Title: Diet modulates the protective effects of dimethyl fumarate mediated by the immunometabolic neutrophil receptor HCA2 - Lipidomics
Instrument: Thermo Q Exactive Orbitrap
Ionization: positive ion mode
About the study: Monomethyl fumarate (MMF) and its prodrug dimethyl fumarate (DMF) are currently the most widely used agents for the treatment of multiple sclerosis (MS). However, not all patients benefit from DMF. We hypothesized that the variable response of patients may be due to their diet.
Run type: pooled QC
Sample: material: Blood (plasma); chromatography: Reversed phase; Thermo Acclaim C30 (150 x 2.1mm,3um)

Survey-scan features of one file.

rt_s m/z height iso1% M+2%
1198 597.4865 1.2e7 34 -
1200 951.7385 9.9e7 66 -
1200 625.5179 1.0e7 - -
1206 858.7535 2.6e7 59 19
1206 884.7695 1.9e7 65 -
1209 998.8149 3.6e7 68 -
1209 977.7545 1.7e7 73 -
1209 1807.4759 1.3e7 - -
1211 922.7845 1.0e9 65 -
1211 794.7222 6.6e8 56 16
1211 972.7999 1.7e8 68 -
1211 927.7388 1.2e8 65 21
1211 521.4556 8.3e7 39 -
1211 799.6771 7.8e7 52 17
1211 825.6928 5.2e7 52 17
1211 1572.4141 2.3e7 52 19
1211 578.5212 2.3e7 19 -
1211 1704.4257 2.1e7 121 89
1211 1678.4112 2.0e7 125 -
1211 1597.4261 2.0e7 102 -
1211 1699.4733 1.6e7 - -
1211 905.7584 1.5e7 67 -
1211 623.5021 1.4e7 38 -
1211 1730.4395 1.2e7 121 -
1214 820.7378 5.0e8 57 17
1214 768.7066 2.7e8 54 15
1214 495.4398 6.4e7 33 -
1214 549.4869 5.8e7 36 -
1214 773.6619 3.6e7 53 -
1214 523.4717 3.6e7 41 -
1214 551.5031 2.9e7 37 -
1214 1602.3807 2.3e7 101 -
1214 1628.3959 2.0e7 118 61
1214 1623.4425 1.4e7 112 65
1214 1649.4552 1.4e7 129 72
1217 846.7538 7.6e8 58 18
1217 851.7085 8.2e7 59 18
1217 573.4868 4.2e7 40 -
1217 547.4713 2.6e7 44 -
1217 1654.4106 2.1e7 103 62
1217 1675.4703 1.6e7 102 71
1220 1701.4859 1.8e7 141 96
1222 898.7847 2.5e9 63 21
1222 872.7702 2.4e9 61 20
1222 877.7244 1.6e8 59 18
1222 575.5025 1.6e8 39 -
1222 903.7394 1.5e8 64 -
1222 601.5181 1.5e8 43 -
1222 599.5025 1.4e8 44 -
1222 1753.5191 7.3e7 125 70
1222 1758.4732 5.3e7 126 85
1222 1727.5039 4.8e7 129 83
1222 855.7434 4.7e7 69 19
1222 881.7584 4.3e7 58 19
1222 1732.4582 4.0e7 130 84
1222 1779.5330 3.6e7 116 -
1222 1784.4874 3.0e7 121 73
1225 948.7998 3.7e8 70 -
1225 974.8135 6.8e7 69 -
1225 953.7546 2.6e7 72 -
1225 1803.5362 1.4e7 130 105
1225 1783.4712 1.4e7 - -
1225 910.7833 1.3e7 69 -
1225 1808.4862 1.2e7 140 -
1225 1777.5199 1.2e7 132 -
1227 808.7383 1.8e7 54 18
1230 1000.8311 3.0e7 75 -
1233 860.7702 9.1e7 57 19
1233 955.7695 2.3e7 58 -
1233 865.7255 1.5e7 - -
1233 1836.5193 9.8e6 124 82
1236 924.8001 7.6e8 65 -
1236 929.7546 1.1e8 68 22
1236 886.7853 5.9e7 60 20
1236 1810.5014 1.9e7 132 82
1236 625.5183 1.7e7 46 -
1236 1806.5532 1.7e7 62 -
1236 907.7746 1.1e7 - -
1239 829.7981 9.3e8 57 16
1239 570.5466 1.7e8 38 8
1239 834.7535 7.8e7 59 14
1239 828.7920 5.8e7 - -
1239 976.8304 5.5e7 67 -
1239 1665.4876 4.0e7 - -
1239 1755.5364 1.4e7 122 -
1239 1729.5204 1.4e7 136 -
1239 569.5404 1.0e7 - -
1239 1715.5002 1.0e7 85 102
1241 848.7701 1.4e9 57 17
1241 822.7545 6.6e8 55 17
1241 950.8150 2.4e8 66 -
1241 549.4872 1.5e8 38 -
1241 603.5341 1.2e8 43 9
1241 853.7246 9.7e7 63 -
1241 523.4716 8.7e7 35 7
1241 1679.5050 5.3e7 107 64
1241 827.7095 3.1e7 65 -
1241 1684.4578 3.0e7 121 -
1241 1653.4901 2.9e7 122 69
1241 1659.4460 2.1e7 - -
